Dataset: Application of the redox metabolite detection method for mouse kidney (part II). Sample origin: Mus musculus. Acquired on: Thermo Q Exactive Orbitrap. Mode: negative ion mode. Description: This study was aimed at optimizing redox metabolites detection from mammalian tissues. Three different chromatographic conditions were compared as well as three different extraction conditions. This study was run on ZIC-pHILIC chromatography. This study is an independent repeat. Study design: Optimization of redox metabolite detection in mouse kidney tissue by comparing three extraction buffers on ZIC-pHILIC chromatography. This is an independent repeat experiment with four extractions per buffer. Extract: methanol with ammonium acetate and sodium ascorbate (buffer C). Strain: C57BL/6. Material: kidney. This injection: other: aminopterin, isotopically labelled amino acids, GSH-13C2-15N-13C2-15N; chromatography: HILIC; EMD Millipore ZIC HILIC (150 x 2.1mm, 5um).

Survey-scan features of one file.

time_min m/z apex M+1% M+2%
17.38 166.054 1.5e5 - -
17.41 336.868 7.9e4 - -
17.48 91.022 5.7e5 - -
17.51 105.019 1.1e5 - -
17.53 332.897 9.5e4 19 -
17.56 122.968 4.3e5 - -
17.58 96.977 1.4e5 - -
17.61 95.980 2.3e5 - -
17.63 100.986 7.5e5 - -
17.68 90.971 5.1e5 - -
17.68 329.925 8.7e4 - -
17.71 156.908 2.0e5 - -
17.71 154.960 1.3e5 - -
17.78 328.925 4.7e5 - -
17.83 100.986 7.8e5 - -
17.83 154.947 9.0e4 - -
17.83 111.009 8.5e4 - -
17.86 354.879 1.6e5 - -
17.86 154.960 1.5e5 - -
17.88 117.929 6.9e5 - -
17.91 96.977 1.7e5 - -
17.93 94.993 7.7e5 - -
18.01 115.076 4.6e5 - -
18.01 129.056 1.3e5 - -
18.03 143.108 6.3e5 - -
18.03 90.971 5.0e5 - -
18.06 250.948 4.8e5 - -
18.08 91.022 5.8e5 - -
18.08 75.009 1.2e5 - -
18.23 143.108 6.4e5 - -
18.23 172.970 4.0e5 - -
18.31 314.886 2.5e5 - -
18.31 140.966 1.1e5 - -
18.36 94.993 7.5e5 - -
18.38 122.968 5.1e5 - -
18.48 143.108 6.2e5 - -
18.48 281.249 5.5e5 17 -
18.48 254.919 3.3e5 - -
18.48 283.264 1.0e5 18 -
18.56 96.977 1.4e5 - -
18.61 90.971 4.5e5 - -
18.63 376.861 1.4e5 - -
18.66 129.019 2.7e5 - -
18.71 140.978 3.4e5 - -
18.76 262.907 2.1e5 - -
18.76 294.912 1.4e5 - -
18.76 154.947 9.3e4 - -
18.78 143.108 6.4e5 - -
18.88 276.901 8.0e4 - -
18.93 91.022 5.1e5 - -
18.96 194.952 1.8e5 - -
18.98 122.968 6.8e5 - -
18.98 234.945 1.1e5 - -
19.06 310.878 1.1e5 - -
19.06 246.930 9.8e4 - -
19.08 244.906 1.2e5 - -
19.08 316.894 9.2e4 - -
19.11 146.966 2.1e5 - -
19.11 328.879 1.9e5 - -
19.13 140.978 5.2e5 - -
19.13 350.870 9.0e4 - -
19.13 224.916 8.2e4 - -
19.16 143.108 6.5e5 - -
19.16 394.851 1.2e5 16 -
19.18 94.993 7.9e5 - -
19.18 434.843 1.2e5 13 32
19.18 441.846 9.0e4 - -
19.20 291.895 1.7e5 - -
19.21 364.874 1.4e5 - -
19.21 105.019 1.2e5 - -
19.21 388.865 1.0e5 - -
19.21 416.842 9.2e4 - -
19.21 338.885 9.1e4 - -
19.23 344.877 1.7e5 - -
19.23 417.855 1.1e5 - -
19.23 311.891 1.8e5 - -
19.23 372.894 1.6e5 - -
19.23 157.087 1.3e5 - -
19.23 373.885 8.5e4 - -
19.26 397.860 1.4e5 - -
19.26 576.803 1.2e5 - -
19.26 375.870 9.9e4 - -
19.28 450.842 1.2e5 - -
19.28 384.876 9.2e4 - -
19.30 419.867 1.1e5 - -
19.31 523.820 1.1e5 - -
19.31 452.853 8.3e4 - -
19.33 439.863 1.1e5 - -
19.33 111.009 1.0e5 - -
19.35 609.790 8.5e4 - -
19.36 134.986 1.9e5 - -
19.36 408.855 8.1e4 - -
19.36 715.756 8.0e4 - -
19.38 966.016 1.5e5 - -
19.38 792.245 9.9e4 - -
19.38 478.858 9.6e4 - -
19.41 560.317 1.4e5 - -
19.41 101.981 1.2e5 - -
19.41 611.801 1.0e5 - -
19.41 538.820 9.0e4 - -
19.41 71.014 8.3e4 - -
19.43 409.867 8.6e4 - -
19.46 91.022 6.5e5 - -
19.46 791.743 5.0e5 - -
19.46 453.850 2.1e5 - -
19.46 556.806 1.3e5 - -
19.46 333.899 8.9e4 - -
19.46 664.783 8.3e4 - -
19.48 877.712 3.8e5 - -
19.48 158.127 9.2e4 - -
19.48 503.824 8.9e4 - -
19.50 738.760 5.7e5 - -
19.50 860.386 1.3e5 - -
19.50 178.975 9.9e4 - -
19.50 580.813 8.4e4 - -
19.53 873.382 4.8e5 - -
19.53 860.051 2.2e5 - -
19.53 979.346 1.7e5 - -
19.53 719.266 1.2e5 98 -
19.53 739.261 9.4e4 - -
19.53 128.997 8.1e4 - -
19.55 682.772 1.1e5 - -
19.55 767.418 2.0e5 - -
19.55 732.094 2.0e5 - -
19.55 944.025 1.7e5 - -
19.55 171.960 1.5e5 - -
19.55 505.834 1.1e5 - -
19.55 386.881 1.0e5 - -
19.55 758.759 9.9e4 - -
19.55 145.979 8.0e4 - -
19.58 789.408 2.1e5 - -
19.58 754.087 2.0e5 - -
19.58 526.828 1.7e5 - -
19.58 633.297 1.6e5 - -
19.58 931.695 1.4e5 - -
19.58 185.971 1.2e5 - -
19.58 239.060 1.2e5 - -
19.58 166.054 8.1e4 - -
19.60 802.739 2.2e5 - -
19.60 970.687 1.7e5 - -
19.60 864.722 1.2e5 - -
19.60 441.864 1.1e5 - -
19.60 442.865 1.0e5 - -
19.60 131.035 9.3e4 - -
19.63 895.372 3.2e5 - -
19.63 124.972 2.3e5 - -
19.63 368.384 2.0e5 - -
19.63 207.953 2.0e5 - -
19.63 208.954 1.2e5 - -
19.63 654.789 9.8e4 - -
19.65 559.815 6.5e5 - -
19.65 950.691 3.9e5 - -
19.65 200.957 3.3e5 - -
19.65 966.015 3.2e5 - -
19.65 348.388 2.9e5 - -
19.65 102.990 2.5e5 - -
19.65 401.370 2.4e5 - -
19.65 838.061 2.3e5 - -
19.65 368.884 2.0e5 - -
19.65 272.922 2.0e5 - -
19.65 314.900 1.7e5 - -
19.65 898.210 1.5e5 - -
19.65 283.264 8.0e4 - -
19.68 96.988 7.5e5 - -
19.68 771.747 4.9e5 - -
19.68 229.935 3.7e5 - -
19.68 908.707 2.7e5 - -
19.68 295.907 2.1e5 - -
19.68 979.347 1.8e5 - -
19.68 666.282 1.8e5 82 -
19.68 142.982 1.7e5 - -
19.68 696.774 1.5e5 - -
19.68 873.715 1.3e5 - -
19.68 686.280 1.2e5 - -
19.68 143.071 1.1e5 - -
19.68 505.835 1.1e5 - -
19.68 580.814 8.4e4 - -
19.70 632.795 7.6e5 13 -
19.70 685.778 7.3e5 - -
19.70 665.780 7.1e5 20 -
19.70 844.727 4.9e5 - -
19.70 897.708 4.6e5 - -
19.70 246.942 2.9e5 - -
19.70 860.052 2.5e5 - -
19.70 683.443 2.4e5 - -
19.70 613.301 2.0e5 77 -
19.70 825.732 1.9e5 - -
19.70 484.850 1.7e5 - -
19.70 648.120 1.1e5 - -
19.70 438.866 9.7e4 - -
19.70 845.229 7.9e4 - -
19.70 560.817 7.8e4 - -
19.73 652.791 1.4e5 - -
19.73 313.918 1.1e5 - -
19.73 580.313 1.0e5 - -
19.73 523.820 9.1e4 - -
19.75 230.936 2.3e5 - -
19.75 732.094 1.9e5 - -
19.75 306.922 1.4e5 - -
19.75 402.873 1.3e5 - -
